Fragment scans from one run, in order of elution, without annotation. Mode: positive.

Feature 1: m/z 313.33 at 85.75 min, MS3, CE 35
Major (above 30% of base peak) | 239.044	257.294
Moderate (10-30%) | 95.013	108.946	123.043	137.000	151.113
Minor (below 10%) | 97.026	103.044	107.159	111.162	113.098	124.965	130.996	135.174	139.101	140.958	145.056	148.622	153.041	157.055	165.196	168.723	187.218	195.000	201.219	209.160	219.364	220.819	221.503	237.225	297.606

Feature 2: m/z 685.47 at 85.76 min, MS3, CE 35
Major (above 30% of base peak) | 264.282	502.660	626.496
Moderate (10-30%) | 278.407
Minor (below 10%) | 256.630

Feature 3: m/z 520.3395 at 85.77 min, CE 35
Major (above 30% of base peak) | 184.031	502.398

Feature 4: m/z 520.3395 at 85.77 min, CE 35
Major (above 30% of base peak) | 184.007	502.402
Moderate (10-30%) | 503.468
Minor (below 10%) | 185.006

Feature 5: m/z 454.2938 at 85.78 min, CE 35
Major (above 30% of base peak) | 313.305	314.308	436.197	437.258
Minor (below 10%) | 282.321	393.252	394.270

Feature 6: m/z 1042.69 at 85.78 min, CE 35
Major (above 30% of base peak) | 503.521	504.488	520.308	521.329	522.380
Moderate (10-30%) | 502.466	523.369	704.457	705.316
Minor (below 10%) | 505.442	534.479	535.340	536.446	537.302	606.660	625.585	626.532	650.943	703.263	706.151	804.087	983.559	1008.048	1024.453

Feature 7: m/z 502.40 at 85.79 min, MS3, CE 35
Major (above 30% of base peak) | 443.325
Minor (below 10%) | 245.237	289.224

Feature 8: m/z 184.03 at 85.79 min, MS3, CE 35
Major (above 30% of base peak) | 86.018	124.970
Minor (below 10%) | 59.914	70.797	166.111

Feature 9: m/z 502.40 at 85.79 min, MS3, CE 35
Major (above 30% of base peak) | 443.306
Minor (below 10%) | 163.008	165.937	180.979	307.424	444.278

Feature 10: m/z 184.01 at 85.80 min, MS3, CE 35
Major (above 30% of base peak) | 85.999	124.999
Minor (below 10%) | 60.010	70.910	104.136	166.075

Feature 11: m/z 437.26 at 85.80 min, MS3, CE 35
Major (above 30% of base peak) | 394.205
Moderate (10-30%) | 393.239
Minor (below 10%) | 282.322	283.444	357.557	389.193	418.508

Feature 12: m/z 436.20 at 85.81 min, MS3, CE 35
Major (above 30% of base peak) | 393.116
Minor (below 10%) | 282.320	313.211	338.516	418.412

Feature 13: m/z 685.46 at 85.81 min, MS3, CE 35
Major (above 30% of base peak) | 502.323	626.531
Moderate (10-30%) | 236.273	264.471
Minor (below 10%) | 469.153	516.901	657.856	673.632

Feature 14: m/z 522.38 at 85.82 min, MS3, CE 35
Major (above 30% of base peak) | 183.915	504.412
Moderate (10-30%) | 185.023
Minor (below 10%) | 185.963

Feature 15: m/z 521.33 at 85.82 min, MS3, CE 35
Major (above 30% of base peak) | 184.050	503.497
Moderate (10-30%) | 185.056
Minor (below 10%) | 385.943	444.194	507.948

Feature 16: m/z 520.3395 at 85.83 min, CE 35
Major (above 30% of base peak) | 183.970	502.438
Moderate (10-30%) | 503.445
Minor (below 10%) | 185.046

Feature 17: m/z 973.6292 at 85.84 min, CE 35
Major (above 30% of base peak) | 593.138	676.980	926.616

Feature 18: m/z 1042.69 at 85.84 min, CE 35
Major (above 30% of base peak) | 503.454	520.225	521.270	522.222	523.356
Moderate (10-30%) | 502.503	504.461	705.349
Minor (below 10%) | 505.451	534.149	535.326	536.396	537.460	625.514	703.453	704.422	706.347	980.266	981.227	982.628	983.627

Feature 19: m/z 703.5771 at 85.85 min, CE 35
Major (above 30% of base peak) | 685.595	686.585
Moderate (10-30%) | 447.728
Minor (below 10%) | 492.086	626.439	627.787	645.436

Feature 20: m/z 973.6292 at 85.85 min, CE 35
Major (above 30% of base peak) | 495.746	658.084

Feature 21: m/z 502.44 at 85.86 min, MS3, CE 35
Major (above 30% of base peak) | 443.256
Moderate (10-30%) | 444.299
Minor (below 10%) | 163.042	180.918	307.587	319.324

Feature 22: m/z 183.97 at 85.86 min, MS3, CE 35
Major (above 30% of base peak) | 86.001	124.927
Minor (below 10%) | 59.943	71.006	165.969

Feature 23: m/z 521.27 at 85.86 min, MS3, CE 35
Major (above 30% of base peak) | 184.077	503.470
Minor (below 10%) | 166.079	185.374	266.482	502.400

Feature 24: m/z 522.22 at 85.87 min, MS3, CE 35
Major (above 30% of base peak) | 184.039	185.065	503.413	504.498
Minor (below 10%) | 166.972	186.219	201.598

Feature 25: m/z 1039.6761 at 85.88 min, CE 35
Major (above 30% of base peak) | 502.438	520.259
Moderate (10-30%) | 703.355
Minor (below 10%) | 534.282	644.240	980.532

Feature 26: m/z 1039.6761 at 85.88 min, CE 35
Major (above 30% of base peak) | 502.422	520.291
Moderate (10-30%) | 521.282	703.274
Minor (below 10%) | 503.452	534.224	535.330	644.432	704.358	980.299

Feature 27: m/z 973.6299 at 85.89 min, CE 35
Major (above 30% of base peak) | 651.066	758.010

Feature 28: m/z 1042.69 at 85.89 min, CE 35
Major (above 30% of base peak) | 520.280	521.317	522.365
Moderate (10-30%) | 502.495	503.394	504.419	523.444	535.441	705.278
Minor (below 10%) | 505.279	534.376	536.296	537.329	593.395	626.608	646.371	647.388	704.326	706.427	982.359	983.524	1023.448

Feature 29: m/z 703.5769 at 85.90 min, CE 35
Major (above 30% of base peak) | 685.465	686.560
Moderate (10-30%) | 602.705
Minor (below 10%) | 355.967	449.082	504.171	563.991	615.415

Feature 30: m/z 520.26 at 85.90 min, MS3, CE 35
Major (above 30% of base peak) | 183.960	502.484
Minor (below 10%) | 443.364

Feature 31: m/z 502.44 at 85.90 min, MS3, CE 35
Major (above 30% of base peak) | 443.300
Minor (below 10%) | 180.815	189.131	301.409	307.391

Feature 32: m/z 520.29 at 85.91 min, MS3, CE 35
Major (above 30% of base peak) | 184.066	502.453

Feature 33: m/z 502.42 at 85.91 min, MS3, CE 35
Major (above 30% of base peak) | 443.366
Moderate (10-30%) | 444.372
Minor (below 10%) | 163.010	245.428	307.166	307.859

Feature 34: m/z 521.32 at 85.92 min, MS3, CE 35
Major (above 30% of base peak) | 184.009	503.378
Moderate (10-30%) | 184.979	502.298
Minor (below 10%) | 144.952

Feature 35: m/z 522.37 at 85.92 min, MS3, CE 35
Major (above 30% of base peak) | 184.003	504.394
Moderate (10-30%) | 185.024
Minor (below 10%) | 186.197	502.401	503.434	505.012

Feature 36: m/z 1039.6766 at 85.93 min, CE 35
Major (above 30% of base peak) | 502.401	520.405
Moderate (10-30%) | 703.348
Minor (below 10%) | 519.801	534.405	644.252	980.462

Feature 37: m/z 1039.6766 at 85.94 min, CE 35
Major (above 30% of base peak) | 502.416	520.300	521.308
Moderate (10-30%) | 703.255
Minor (below 10%) | 503.505	534.427	535.424	704.355	980.483	981.551

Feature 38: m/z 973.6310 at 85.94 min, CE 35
Major (above 30% of base peak) | 514.254

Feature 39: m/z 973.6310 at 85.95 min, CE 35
Major (above 30% of base peak) | 942.570

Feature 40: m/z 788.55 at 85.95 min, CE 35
Major (above 30% of base peak) | 603.600
Minor (below 10%) | 690.431

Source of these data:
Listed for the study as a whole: food metagenome, blank sample
Acquired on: LTQ-FT (Thermo Fisher Scientific)
Sample: organism: food metagenome; food: Bread
Title: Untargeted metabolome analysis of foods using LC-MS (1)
